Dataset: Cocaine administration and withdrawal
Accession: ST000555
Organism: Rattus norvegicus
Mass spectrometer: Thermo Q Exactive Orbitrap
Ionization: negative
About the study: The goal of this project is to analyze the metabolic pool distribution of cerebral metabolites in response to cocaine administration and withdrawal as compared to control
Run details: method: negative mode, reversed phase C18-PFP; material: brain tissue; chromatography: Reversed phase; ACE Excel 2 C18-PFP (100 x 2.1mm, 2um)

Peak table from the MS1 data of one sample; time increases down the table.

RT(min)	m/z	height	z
5.49	331.3	2.4e6	1
5.50	248.2	2.0e5	1
5.50	808.5	4.7e4	-
5.50	887.3	1.7e5	-
5.50	871.2	5.8e4	-
5.50	302.5	5.8e4	-
5.51	874.3	3.8e5	-
5.51	861.4	6.4e4	-
5.51	957.7	4.1e4	-
5.52	205.2	9.8e5	1
5.52	450.3	1.4e5	1
5.52	898.2	8.2e4	-
5.52	307.3	5.5e5	1
5.52	833.7	6.4e4	-
5.53	476.4	3.8e4	-
5.54	888.2	2.1e5	-
5.54	899.3	5.5e4	-
5.54	357.3	5.4e4	-
5.56	295.3	4.1e5	1
5.56	500.3	1.1e5	1
5.56	872.2	6.2e4	-
5.57	912.4	3.9e4	-
5.58	763.9	4.1e4	-
5.58	318.5	2.3e7	1
5.58	317.6	4.5e6	-
5.58	637.5	7.1e5	1
5.58	635.9	3.4e5	-
5.58	636.8	3.0e5	-
5.58	364.3	2.6e5	1
5.58	476.4	2.3e5	1
5.58	764.5	8.7e4	1
5.58	650.5	4.3e4	-
5.58	717.7	3.8e4	-
5.59	316.7	8.8e5	-
5.59	363.4	9.2e4	-
5.59	517.5	9.1e4	-
5.59	649.8	6.1e4	-
5.59	315.5	5.9e4	-
5.59	965.8	4.2e4	-
5.59	393.0	4.0e4	-
